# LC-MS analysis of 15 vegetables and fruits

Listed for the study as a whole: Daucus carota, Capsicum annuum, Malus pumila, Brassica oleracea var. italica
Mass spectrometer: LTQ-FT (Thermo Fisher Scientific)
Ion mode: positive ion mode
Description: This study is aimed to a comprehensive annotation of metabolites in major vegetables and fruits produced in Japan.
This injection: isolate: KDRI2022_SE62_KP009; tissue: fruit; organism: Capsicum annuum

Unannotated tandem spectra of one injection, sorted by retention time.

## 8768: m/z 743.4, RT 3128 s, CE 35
433.3 24, 592.9 20, 596.9 35, 610.2 42, 688.7 28, 699.1 35, 707.3 37, 708.1 22, 724.4 32, 725.2 100

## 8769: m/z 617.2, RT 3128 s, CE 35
309.0 22, 399.3 13, 455.1 35, 470.4 15, 492.3 26, 580.9 12, 598.2 14, 599.3 100, 600.4 16, 601.4 23

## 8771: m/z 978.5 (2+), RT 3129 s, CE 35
429.0 45, 527.3 54, 561.3 75, 583.3 72, 727.1 31, 785.9 31, 919.5 33, 928.6 90, 943.1 37, 961.6 100

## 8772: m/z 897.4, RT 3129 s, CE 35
368.5 22, 369.6 31, 693.3 26, 717.4 100, 724.6 23, 825.2 63, 853.3 35, 865.4 56, 878.5 37, 879.1 39

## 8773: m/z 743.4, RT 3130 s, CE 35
358.6 41, 400.2 36, 418.4 30, 419.3 26, 581.1 34, 588.4 39, 631.5 60, 680.2 30, 707.3 82, 725.2 100

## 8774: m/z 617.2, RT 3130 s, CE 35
308.9 79, 309.7 37, 411.2 39, 428.8 38, 483.0 47, 494.4 40, 598.4 57, 599.3 100, 601.1 38, 604.5 55

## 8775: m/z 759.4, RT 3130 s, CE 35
391.1 33, 451.5 37, 469.3 30, 470.1 46, 493.3 25, 662.1 32, 675.8 26, 714.5 87, 715.4 96, 741.2 100

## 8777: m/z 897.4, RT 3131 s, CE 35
301.3 41, 445.4 41, 550.5 40, 673.4 42, 807.7 41, 838.9 34, 865.1 35, 872.6 34, 879.0 41, 879.8 100

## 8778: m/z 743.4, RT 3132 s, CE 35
572.0 28, 580.4 28, 581.2 50, 669.9 33, 696.1 27, 708.0 24, 709.0 37, 719.4 23, 725.1 100, 726.8 42

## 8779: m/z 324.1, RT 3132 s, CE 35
121.9 3, 133.1 3, 150.9 5, 169.1 3, 185.1 3, 200.9 2, 217.0 60, 235.0 100, 268.1 44, 306.1 3

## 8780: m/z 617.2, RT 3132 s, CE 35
292.5 16, 309.1 21, 453.4 21, 469.4 16, 470.6 16, 471.3 19, 556.6 20, 588.0 17, 598.0 24, 599.3 100

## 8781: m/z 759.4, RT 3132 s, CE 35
517.6 20, 521.1 35, 623.5 20, 687.9 29, 693.0 30, 714.6 61, 715.7 20, 741.3 100, 746.8 37, 748.7 52

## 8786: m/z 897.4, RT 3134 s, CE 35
389.1 39, 555.7 54, 584.5 46, 633.0 81, 679.2 35, 716.7 59, 768.8 82, 831.8 35, 832.4 100, 867.2 44

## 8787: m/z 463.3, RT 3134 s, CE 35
189.1 9, 227.2 16, 255.3 37, 265.1 11, 281.1 9, 283.2 53, 301.2 43, 409.2 9, 427.3 19, 445.2 100

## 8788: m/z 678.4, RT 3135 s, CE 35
336.3 28, 419.3 31, 445.3 30, 463.3 100, 471.8 24, 480.8 31, 522.3 27, 604.8 44, 659.8 70, 660.5 24

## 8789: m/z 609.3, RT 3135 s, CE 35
357.1 25, 375.3 25, 393.0 53, 393.9 43, 520.2 33, 538.0 75, 555.9 38, 565.3 29, 573.6 38, 591.1 100

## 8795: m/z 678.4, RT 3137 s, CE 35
378.3 48, 419.2 47, 463.1 37, 480.5 54, 481.2 46, 527.8 76, 547.2 73, 597.1 45, 605.3 69, 660.4 100

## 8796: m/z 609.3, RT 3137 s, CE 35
376.1 35, 393.9 84, 447.3 41, 520.1 64, 537.4 39, 538.0 89, 556.1 51, 581.6 40, 590.5 35, 591.2 100

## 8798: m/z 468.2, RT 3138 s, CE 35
143.9 9, 270.2 10, 306.2 13, 307.2 13, 414.3 7, 415.2 11, 432.2 15, 433.3 22, 450.2 54, 451.2 100

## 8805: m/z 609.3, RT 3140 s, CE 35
375.6 51, 376.3 48, 393.4 65, 411.4 59, 447.5 38, 538.1 92, 555.8 100, 573.5 41, 590.6 41, 591.3 68

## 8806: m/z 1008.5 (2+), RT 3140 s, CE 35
521.1 62, 543.2 88, 546.5 37, 557.3 36, 665.1 31, 722.5 57, 844.1 42, 885.7 100, 964.0 53, 989.9 44

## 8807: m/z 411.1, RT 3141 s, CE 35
199.1 10, 253.2 7, 281.2 10, 304.5 8, 321.4 8, 365.4 17, 375.2 14, 392.5 26, 393.2 100, 401.7 15

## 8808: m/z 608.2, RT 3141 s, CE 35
356.9 39, 375.0 74, 392.9 82, 445.2 29, 501.0 31, 518.9 42, 537.0 100, 554.8 92, 572.9 35, 589.3 47

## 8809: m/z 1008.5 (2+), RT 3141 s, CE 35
384.4 30, 425.0 39, 496.6 38, 587.8 34, 679.1 37, 948.6 25, 950.0 100, 964.4 26, 990.6 32, 1008.4 44

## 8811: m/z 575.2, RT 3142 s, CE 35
393.2 38, 395.1 51, 411.3 35, 412.2 33, 429.3 42, 513.1 22, 538.3 47, 539.3 61, 556.3 100, 557.2 97

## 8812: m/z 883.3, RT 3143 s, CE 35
284.9 35, 413.5 30, 472.5 33, 474.5 31, 594.4 100, 721.6 65, 824.0 63, 839.6 33, 860.7 52, 870.4 33

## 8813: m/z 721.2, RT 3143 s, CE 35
271.5 22, 564.1 24, 578.4 23, 659.3 25, 677.4 38, 693.4 24, 701.9 54, 702.6 100, 703.4 41, 704.6 29

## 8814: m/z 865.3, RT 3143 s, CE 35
436.2 59, 445.2 40, 448.4 38, 540.2 34, 674.3 41, 700.5 39, 712.6 40, 719.3 41, 750.5 100, 847.0 46

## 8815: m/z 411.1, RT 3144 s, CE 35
227.1 12, 253.2 27, 267.2 12, 279.3 13, 308.3 11, 329.4 15, 369.3 14, 375.5 21, 392.4 24, 393.3 100

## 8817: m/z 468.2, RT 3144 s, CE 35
144.0 6, 270.2 11, 288.1 7, 306.2 15, 414.3 10, 432.2 24, 450.2 100

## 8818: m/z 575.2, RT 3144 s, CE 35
393.4 24, 394.7 59, 411.2 37, 412.3 35, 413.4 47, 429.5 25, 486.7 24, 538.5 65, 556.4 88, 557.3 100

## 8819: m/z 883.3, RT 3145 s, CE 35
321.3 52, 455.0 58, 572.1 39, 595.0 63, 600.8 74, 674.7 41, 721.3 91, 839.5 53, 864.6 64, 883.5 100

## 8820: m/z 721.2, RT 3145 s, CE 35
540.5 39, 541.4 53, 558.3 72, 559.2 100, 575.7 56, 682.9 51, 684.3 56, 686.4 43, 702.2 59, 703.2 63

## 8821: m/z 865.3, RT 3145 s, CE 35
362.6 46, 496.9 51, 594.1 98, 656.7 34, 718.1 68, 727.3 62, 728.5 34, 760.4 100, 772.3 82, 837.1 41

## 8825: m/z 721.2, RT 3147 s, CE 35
287.3 38, 304.1 39, 351.2 62, 413.1 48, 541.7 59, 556.2 62, 558.4 35, 562.7 33, 676.8 68, 703.4 100

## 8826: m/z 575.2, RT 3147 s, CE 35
271.0 16, 367.3 18, 411.2 35, 412.2 28, 413.2 15, 429.5 29, 538.5 41, 539.3 32, 556.4 39, 557.4 100

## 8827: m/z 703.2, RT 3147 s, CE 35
253.3 22, 293.1 28, 415.3 26, 493.9 37, 574.3 35, 658.6 23, 659.7 24, 666.3 72, 684.3 83, 685.3 100

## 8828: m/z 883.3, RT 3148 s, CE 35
626.3 22, 677.6 21, 701.8 33, 719.6 16, 720.2 40, 737.7 32, 768.7 49, 864.6 94, 865.4 100, 883.1 49

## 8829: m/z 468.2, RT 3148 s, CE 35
144.1 7, 246.1 2, 270.1 8, 288.2 5, 306.2 14, 414.3 9, 432.2 24, 450.3 100

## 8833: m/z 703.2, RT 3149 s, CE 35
377.2 26, 404.7 17, 414.2 25, 470.9 17, 540.4 25, 651.3 34, 666.5 30, 667.4 24, 684.6 100, 685.6 25

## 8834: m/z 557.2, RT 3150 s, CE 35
394.2 100, 395.2 22, 410.6 11, 436.3 13, 512.3 13, 513.3 17, 520.3 38, 521.2 18, 538.3 78, 539.3 41

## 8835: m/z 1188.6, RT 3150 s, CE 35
766.2 36, 817.7 56, 1188.9 100

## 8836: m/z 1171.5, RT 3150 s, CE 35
421.6 64, 1025.2 100, 1096.8 100

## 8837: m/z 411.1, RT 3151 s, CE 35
231.2 11, 249.0 14, 279.4 9, 297.2 7, 351.2 13, 370.2 12, 375.3 15, 381.4 8, 392.5 41, 393.2 100

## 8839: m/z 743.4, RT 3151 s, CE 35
399.5 4, 454.2 3, 465.5 2, 521.3 5, 539.4 3, 563.1 3, 597.1 21, 648.5 6, 689.4 3, 699.3 100

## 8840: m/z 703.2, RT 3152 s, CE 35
212.9 23, 231.1 16, 266.2 27, 395.5 17, 538.4 60, 557.4 70, 558.3 22, 622.8 26, 684.4 100, 685.5 34

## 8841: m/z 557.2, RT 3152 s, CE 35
245.1 17, 331.2 17, 410.9 20, 436.2 26, 475.3 20, 512.3 28, 520.3 49, 521.6 16, 538.2 100, 539.2 64

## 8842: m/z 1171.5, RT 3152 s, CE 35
483.2 32, 767.3 47, 921.8 63, 1103.6 41, 1127.4 75, 1135.4 100, 1153.1 39

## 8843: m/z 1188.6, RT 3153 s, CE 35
900.5 12, 907.0 15, 1026.7 29, 1035.8 100, 1170.3 35

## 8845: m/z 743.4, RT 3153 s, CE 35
341.2 43, 403.1 32, 417.5 70, 543.5 47, 545.1 29, 681.2 74, 684.4 37, 699.1 30, 700.2 67, 725.3 100

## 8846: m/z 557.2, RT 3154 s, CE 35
276.3 26, 332.2 29, 340.7 21, 392.7 29, 395.0 59, 410.8 23, 436.1 58, 494.3 37, 520.0 36, 538.2 100

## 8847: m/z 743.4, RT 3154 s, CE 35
436.3 31, 510.4 16, 562.4 41, 597.7 100, 598.3 62, 700.6 86, 702.6 41, 708.6 56, 725.7 38, 743.3 72

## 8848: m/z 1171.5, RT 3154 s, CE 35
469.2 24, 625.6 50, 889.9 12, 891.8 34, 991.7 100, 1153.5 93, 1156.5 37, 1157.4 65, 1161.2 14, 1171.2 60

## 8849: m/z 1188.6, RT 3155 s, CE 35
826.5 80, 905.6 100, 906.8 87, 931.7 80, 994.5 57, 1026.5 52, 1040.3 79, 1044.0 72, 1156.8 49, 1188.8 70

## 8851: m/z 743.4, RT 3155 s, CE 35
397.2 37, 417.1 70, 435.0 28, 451.1 72, 595.6 26, 597.3 75, 681.4 38, 699.3 100, 700.2 67, 725.5 27

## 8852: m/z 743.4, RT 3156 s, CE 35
355.0 11, 400.7 13, 436.3 11, 452.2 18, 564.7 14, 580.1 12, 598.3 100, 658.7 13, 700.5 18, 708.4 15

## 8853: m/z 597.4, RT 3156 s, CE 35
271.3 19, 399.4 13, 417.3 36, 433.3 15, 435.3 14, 451.2 85, 535.2 19, 553.2 100, 554.2 21, 579.2 22

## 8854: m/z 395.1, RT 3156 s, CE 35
212.9 8, 230.9 14, 237.0 16, 275.1 14, 315.1 100, 333.0 17, 340.9 16, 358.5 12, 359.2 38, 377.0 69

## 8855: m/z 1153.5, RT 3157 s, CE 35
379.3 100, 435.3 65, 523.5 45, 553.5 40, 649.4 70, 811.6 57, 1065.4 23, 1103.2 66, 1117.5 42

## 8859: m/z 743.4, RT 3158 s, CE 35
307.2 22, 334.4 26, 405.1 20, 414.2 23, 436.1 19, 452.3 29, 582.2 22, 598.0 100, 690.5 35, 700.0 55

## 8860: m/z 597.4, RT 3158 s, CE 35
271.2 29, 397.3 13, 417.3 29, 433.3 18, 435.2 15, 451.2 96, 553.3 100, 554.3 22, 561.4 19, 579.2 45

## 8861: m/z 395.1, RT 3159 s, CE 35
213.0 11, 230.9 15, 237.0 16, 255.0 9, 275.0 17, 315.1 100, 333.1 15, 341.0 12, 359.0 47, 377.0 75

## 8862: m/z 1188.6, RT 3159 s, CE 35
394.8 71, 417.2 35, 522.8 46, 625.3 50, 672.6 67, 702.9 100, 989.9 28, 1007.7 47, 1025.8 53, 1043.3 41

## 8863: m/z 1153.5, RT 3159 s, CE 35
468.8 42, 510.2 32, 730.9 57, 769.3 100, 1032.0 27, 1051.1 40, 1098.1 37, 1103.3 47, 1109.3 34, 1114.4 32

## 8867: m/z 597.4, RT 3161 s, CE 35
176.9 11, 289.3 19, 417.2 23, 433.4 14, 435.1 19, 451.2 60, 463.2 13, 553.2 100, 554.3 38, 579.3 15

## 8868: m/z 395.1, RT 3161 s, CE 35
212.8 13, 231.0 11, 237.0 14, 254.9 8, 275.1 14, 315.1 100, 332.9 19, 341.1 17, 359.1 44, 376.9 67

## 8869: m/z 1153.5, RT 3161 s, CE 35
461.6 62, 672.4 35, 718.6 40, 735.7 35, 898.1 82, 928.3 72, 992.2 45, 1007.3 72, 1081.6 47, 1109.4 100

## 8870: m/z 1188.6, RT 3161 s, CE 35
358.0 51, 411.1 52, 521.4 74, 545.5 100, 556.9 69, 755.3 70, 907.0 76, 991.3 57, 1058.4 79, 1145.0 59

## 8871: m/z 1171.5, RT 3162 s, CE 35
729.7 97, 891.1 26, 947.4 38, 982.6 46, 992.2 11, 1009.2 19, 1025.8 100, 1097.2 81

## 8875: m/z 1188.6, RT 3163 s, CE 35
417.2 21, 465.3 64, 502.8 35, 527.4 42, 540.8 100, 557.1 36, 737.6 27, 954.7 72, 1026.8 22, 1117.4 22

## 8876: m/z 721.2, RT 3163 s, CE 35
226.0 36, 267.2 35, 279.1 33, 333.0 52, 335.3 35, 525.0 33, 541.4 100, 559.4 90, 560.7 35, 626.4 35

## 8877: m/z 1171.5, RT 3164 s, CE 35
414.5 79, 437.9 73, 692.5 43, 806.7 56, 947.8 41, 972.0 51, 1024.0 100, 1026.7 74, 1100.8 48, 1122.0 59

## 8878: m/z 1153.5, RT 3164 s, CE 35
468.3 14, 812.1 21, 828.8 19, 963.5 25, 1007.2 11, 1033.1 100, 1068.2 37, 1104.5 41, 1122.3 43

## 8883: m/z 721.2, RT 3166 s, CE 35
293.6 15, 353.5 12, 389.1 12, 407.8 11, 431.7 14, 541.5 100, 559.6 76, 585.1 14, 667.7 15, 703.4 24

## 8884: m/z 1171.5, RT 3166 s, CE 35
704.3 52, 965.0 99, 981.8 41, 1025.6 76, 1113.5 55, 1126.1 100

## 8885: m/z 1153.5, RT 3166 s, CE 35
468.1 78, 473.3 70, 639.2 42, 974.4 20, 1100.3 100, 1104.5 26

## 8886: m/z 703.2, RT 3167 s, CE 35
306.2 30, 403.2 42, 405.3 38, 427.5 45, 473.7 48, 532.8 71, 541.5 41, 556.8 38, 557.5 100, 667.6 40

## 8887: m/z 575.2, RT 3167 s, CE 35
197.0 20, 257.3 28, 259.2 20, 281.3 23, 328.3 23, 373.0 18, 429.4 45, 539.3 26, 557.4 100, 559.6 23

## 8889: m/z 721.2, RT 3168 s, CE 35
272.4 77, 466.4 45, 521.2 91, 524.2 64, 540.5 48, 541.5 90, 559.5 52, 572.6 47, 574.3 82, 581.5 100

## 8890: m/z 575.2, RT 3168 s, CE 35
197.0 24, 239.1 44, 271.2 39, 321.0 34, 383.6 24, 411.4 45, 429.4 35, 538.7 64, 556.3 100, 557.2 38

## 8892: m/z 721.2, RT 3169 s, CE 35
283.5 12, 333.1 12, 395.4 11, 541.5 85, 542.6 14, 543.7 13, 559.4 100, 595.3 12, 601.6 24, 703.8 36

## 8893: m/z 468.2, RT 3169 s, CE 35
144.1 8, 270.1 8, 288.2 6, 306.1 21, 414.2 11, 432.2 25, 450.2 100

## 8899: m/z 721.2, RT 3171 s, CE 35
235.0 19, 541.3 86, 559.2 38, 623.6 48, 639.7 23, 676.8 49, 684.4 41, 687.8 64, 702.5 100, 703.4 91

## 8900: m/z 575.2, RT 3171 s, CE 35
195.0 62, 303.4 55, 347.0 51, 399.3 39, 411.4 96, 429.3 62, 471.3 45, 547.3 77, 556.7 100, 557.5 65

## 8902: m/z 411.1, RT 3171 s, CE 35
230.9 24, 262.8 17, 293.1 19, 317.2 18, 325.2 17, 338.9 16, 353.6 17, 375.2 42, 392.6 100, 393.4 76

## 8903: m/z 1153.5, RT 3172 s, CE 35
683.5 21, 684.5 72, 960.0 21, 1008.4 24, 1069.5 100, 1095.7 63, 1104.5 42

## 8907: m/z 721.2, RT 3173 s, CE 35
223.2 25, 375.2 19, 424.2 22, 504.5 18, 590.0 24, 677.3 37, 685.2 38, 702.2 39, 703.1 100, 708.1 58

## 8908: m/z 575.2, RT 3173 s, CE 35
279.2 58, 288.9 44, 367.1 47, 412.3 61, 429.3 100, 521.7 55, 538.6 48, 539.6 42, 556.4 100, 557.3 92

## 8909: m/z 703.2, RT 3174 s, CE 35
393.2 26, 397.4 23, 433.0 27, 454.5 30, 480.9 30, 557.0 23, 563.1 41, 670.7 21, 684.4 100, 685.3 65

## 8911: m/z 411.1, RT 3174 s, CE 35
144.9 5, 211.1 9, 213.1 6, 225.2 7, 249.1 14, 253.2 10, 297.2 5, 374.5 11, 375.3 6, 393.1 100

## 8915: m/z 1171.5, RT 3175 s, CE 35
862.3 21, 1024.6 18, 1025.2 54, 1135.8 100, 1171.4 77

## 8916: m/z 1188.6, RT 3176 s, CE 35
366.4 100, 466.2 21, 468.4 94, 672.2 74, 725.1 15, 767.2 24

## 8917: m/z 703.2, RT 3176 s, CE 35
275.2 22, 366.1 17, 436.3 21, 465.3 19, 540.6 100, 612.4 19, 658.6 29, 667.5 17, 684.1 73, 685.3 58

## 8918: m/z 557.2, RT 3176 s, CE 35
285.2 8, 395.3 12, 411.0 11, 436.4 12, 502.4 8, 513.0 9, 520.4 19, 521.3 10, 538.2 59, 539.2 100

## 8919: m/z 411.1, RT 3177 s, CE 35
238.9 13, 242.3 15, 259.1 8, 289.5 11, 322.0 8, 343.0 13, 355.5 9, 375.4 9, 379.2 10, 393.2 100

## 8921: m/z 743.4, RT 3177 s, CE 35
255.1 9, 369.0 13, 437.1 11, 533.1 10, 553.2 26, 563.2 9, 597.3 24, 657.2 21, 699.3 100, 700.3 9

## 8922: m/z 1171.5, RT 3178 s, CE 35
509.5 23, 716.3 55, 860.4 24, 989.7 94, 1158.2 100

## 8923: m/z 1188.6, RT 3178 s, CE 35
717.4 28, 905.7 31, 1152.0 100, 1188.9 24

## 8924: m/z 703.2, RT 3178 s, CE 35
354.6 28, 410.3 93, 537.5 29, 541.5 31, 543.6 37, 554.4 31, 584.1 100, 648.5 37, 684.3 88, 685.4 90

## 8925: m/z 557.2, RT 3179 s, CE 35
248.9 22, 269.1 31, 394.3 20, 395.5 35, 495.3 32, 513.3 36, 520.4 43, 521.3 20, 538.5 71, 539.3 100

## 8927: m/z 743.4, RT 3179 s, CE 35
287.5 8, 292.4 12, 407.5 16, 579.4 6, 597.1 42, 657.3 12, 681.5 6, 699.4 100, 708.3 6, 711.3 6

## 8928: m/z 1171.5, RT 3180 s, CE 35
543.5 100

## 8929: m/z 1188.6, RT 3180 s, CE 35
452.1 63, 581.1 30, 1039.8 100

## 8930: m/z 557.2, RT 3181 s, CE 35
394.5 25, 395.4 18, 410.3 22, 436.2 16, 512.3 19, 520.4 44, 521.3 32, 529.3 15, 538.4 100, 539.3 78

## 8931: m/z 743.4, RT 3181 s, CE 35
223.3 27, 420.5 9, 455.0 16, 503.1 32, 568.1 12, 598.2 43, 694.1 11, 700.3 100, 706.9 17, 726.5 9

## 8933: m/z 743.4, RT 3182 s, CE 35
220.2 9, 423.1 13, 553.4 13, 581.3 8, 597.1 33, 641.5 11, 681.5 20, 699.3 100, 711.4 12, 724.9 11

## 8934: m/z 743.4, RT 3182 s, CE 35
259.2 10, 435.4 14, 487.4 14, 502.4 15, 597.4 39, 598.6 15, 699.5 14, 700.4 100, 725.3 9, 727.6 40

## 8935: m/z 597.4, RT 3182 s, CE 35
213.3 2, 308.1 2, 330.9 2, 435.3 4, 451.2 14, 476.3 6, 535.3 11, 553.3 100, 570.4 3, 581.0 8

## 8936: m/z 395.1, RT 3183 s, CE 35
128.9 53, 146.9 52, 230.9 36, 233.0 89, 248.9 75, 254.8 40, 272.9 28, 315.0 49, 359.1 55, 377.0 100

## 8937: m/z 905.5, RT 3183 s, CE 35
454.2 20, 472.3 31, 759.3 100, 887.3 14

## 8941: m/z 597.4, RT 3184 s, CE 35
275.0 5, 407.3 5, 412.9 7, 451.4 10, 493.5 6, 535.2 8, 538.2 4, 553.3 100, 554.6 8, 578.7 6

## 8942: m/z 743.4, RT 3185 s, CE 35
333.2 30, 333.9 70, 580.2 48, 597.0 39, 641.1 40, 664.2 28, 699.6 50, 700.2 100, 714.0 37, 719.2 76

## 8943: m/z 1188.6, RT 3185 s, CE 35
528.1 26, 554.6 30, 724.2 38, 1034.6 34, 1057.8 95, 1157.2 100, 1171.3 37

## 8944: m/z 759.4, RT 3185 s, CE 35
537.2 21, 597.5 11, 605.3 10, 610.7 13, 613.3 15, 654.7 20, 673.3 21, 699.1 14, 715.1 100, 741.3 21

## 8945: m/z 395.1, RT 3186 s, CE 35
128.9 51, 146.8 54, 230.9 41, 232.9 90, 248.9 84, 254.8 37, 272.8 52, 315.0 46, 359.0 100, 377.2 95

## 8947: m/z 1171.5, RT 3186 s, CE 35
447.3 59, 762.4 55, 889.2 65, 1026.1 29, 1084.4 34, 1086.6 65, 1149.9 100, 1154.2 57

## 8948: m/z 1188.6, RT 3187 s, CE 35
570.6 41, 586.3 34, 1136.0 100, 1152.7 44

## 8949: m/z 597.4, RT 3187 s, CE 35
415.0 4, 417.7 3, 451.4 12, 475.5 5, 476.6 3, 539.3 4, 553.2 100, 554.2 7, 579.2 16, 588.4 3
